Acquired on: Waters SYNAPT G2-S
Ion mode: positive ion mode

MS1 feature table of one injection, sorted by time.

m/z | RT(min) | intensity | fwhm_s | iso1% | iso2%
501.210 | 6.47 | 8.7e2 | 42 | - | -
237.185 | 6.55 | 4.0e3 | 29 | - | -
337.163 | 6.55 | 3.7e3 | 21 | - | -
377.194 | 6.55 | 3.6e3 | 17 | - | -
395.205 | 6.55 | 3.5e3 | 17 | - | -
221.154 | 6.55 | 3.4e3 | 67 | - | -
411.235 | 6.55 | 3.4e3 | 13 | - | -
251.180 | 6.55 | 3.1e3 | 51 | - | -
481.204 | 6.55 | 3.1e3 | 29 | - | -
179.143 | 6.55 | 2.7e3 | 21 | - | -
247.169 | 6.55 | 2.7e3 | 63 | - | -
107.086 | 6.55 | 2.4e3 | 80 | - | -
209.132 | 6.55 | 2.4e3 | 41 | - | -
259.168 | 6.55 | 2.0e3 | 21 | - | -
353.193 | 6.55 | 1.7e3 | 79 | - | -
399.163 | 6.55 | 1.6e3 | 34 | - | -
401.213 | 6.55 | 1.6e3 | 58 | - | -
277.178 | 6.55 | 1.5e3 | 50 | - | -
229.158 | 6.55 | 1.2e3 | 87 | - | -
497.234 | 6.55 | 1.2e3 | 58 | - | -
344.188 | 6.61 | 3.9e3 | 55 | - | -
239.164 | 6.61 | 3.9e3 | 41 | - | -
263.163 | 6.61 | 3.8e3 | 58 | - | -
261.147 | 6.61 | 3.7e3 | 33 | - | -
397.180 | 6.61 | 3.4e3 | 17 | - | -
249.148 | 6.61 | 2.9e3 | 25 | - | -
277.215 | 6.61 | 2.4e3 | 21 | - | -
177.164 | 6.61 | 2.3e3 | 45 | - | -
316.157 | 6.61 | 1.9e3 | 41 | - | -
275.200 | 6.61 | 1.5e3 | 38 | - | -
333.205 | 6.61 | 1.4e3 | 33 | - | -
563.353 | 6.61 | 1.1e3 | 34 | - | -
565.368 | 6.61 | 1.1e3 | 33 | - | -
193.160 | 6.61 | 8.4e2 | 33 | - | -
147.117 | 6.69 | 4.0e3 | 80 | - | -
215.105 | 6.69 | 3.9e3 | 16 | - | -
217.032 | 6.69 | 3.7e3 | 24 | - | -
275.127 | 6.69 | 3.4e3 | 50 | - | -
233.117 | 6.69 | 3.4e3 | 33 | - | -
245.153 | 6.69 | 2.5e3 | 29 | - | -
109.102 | 6.69 | 2.3e3 | 80 | - | -
547.359 | 6.69 | 2.1e3 | 50 | - | -
299.236 | 6.69 | 1.7e3 | 21 | - | -
279.157 | 6.75 | 3.8e3 | 34 | - | -
539.281 | 6.75 | 2.9e3 | 29 | - | -
193.122 | 6.75 | 2.9e3 | 55 | - | -
461.178 | 6.75 | 2.1e3 | 24 | - | -
407.203 | 6.75 | 1.6e3 | 55 | - | -
287.162 | 6.75 | 9.5e2 | 21 | - | -
451.156 | 6.81 | 3.7e3 | 38 | - | -
483.218 | 6.81 | 3.2e3 | 46 | - | -
163.112 | 6.81 | 3.0e3 | 21 | - | -
393.188 | 6.81 | 2.9e3 | 29 | - | -
379.244 | 6.81 | 1.8e3 | 36 | - | -
371.257 | 6.81 | 1.5e3 | 29 | - | -
545.342 | 6.81 | 1.4e3 | 21 | - | -
301.180 | 6.89 | 3.7e3 | 12 | - | -
204.072 | 6.89 | 3.6e3 | 21 | - | -
166.086 | 6.89 | 3.5e3 | 25 | - | -
509.234 | 6.89 | 2.1e3 | 55 | - | -
359.182 | 6.89 | 1.9e3 | 29 | - | -
561.339 | 6.89 | 1.7e3 | 29 | - | -
535.249 | 6.89 | 1.3e3 | 50 | - | -
491.258 | 6.89 | 1.3e3 | 41 | - | -
394.132 | 6.89 | 1.3e3 | 33 | - | -
305.171 | 6.89 | 1.1e3 | 49 | - | -
321.205 | 6.89 | 1.0e3 | 41 | - | -
303.195 | 6.89 | 9.5e2 | 41 | - | -
317.136 | 6.95 | 3.5e3 | 29 | - | -
432.311 | 6.95 | 3.3e3 | 21 | - | -
137.133 | 6.95 | 2.9e3 | 21 | - | -
377.230 | 6.95 | 2.8e3 | 33 | - | -
391.209 | 6.95 | 2.8e3 | 53 | - | -
175.148 | 6.95 | 2.6e3 | 94 | - | -
367.210 | 6.95 | 2.4e3 | 65 | - | -
421.220 | 6.95 | 2.1e3 | 50 | - | -
465.208 | 6.95 | 2.1e3 | 29 | - | -
339.268 | 6.95 | 1.9e3 | 29 | - | -
335.183 | 6.95 | 1.5e3 | 67 | - | -
347.183 | 6.95 | 1.5e3 | 55 | - | -
375.214 | 6.95 | 1.5e3 | 29 | - | -
417.225 | 6.95 | 1.2e3 | 29 | - | -
227.179 | 6.95 | 1.1e3 | 33 | - | -
303.232 | 6.95 | 8.6e2 | 34 | - | -
389.193 | 6.95 | 8.5e2 | 38 | - | -
457.181 | 7.04 | 3.3e3 | 12 | - | -
511.250 | 7.04 | 3.0e3 | 26 | - | -
365.194 | 7.04 | 2.8e3 | 29 | - | -
409.219 | 7.04 | 2.3e3 | 58 | - | -
232.997 | 7.04 | 8.9e2 | 37 | - | -
523.249 | 7.10 | 3.4e3 | 34 | - | -
215.179 | 7.10 | 2.5e3 | 33 | - | -
455.224 | 7.10 | 2.1e3 | 38 | - | -
379.209 | 7.10 | 2.0e3 | 45 | - | -
394.153 | 7.10 | 1.8e3 | 16 | - | -
301.215 | 7.10 | 1.4e3 | 34 | - | -
457.237 | 7.10 | 9.3e2 | 29 | - | -
113.024 | 7.18 | 3.5e3 | 12 | - | -
436.082 | 7.18 | 3.3e3 | 17 | - | -
219.068 | 7.18 | 2.3e3 | 12 | - | -
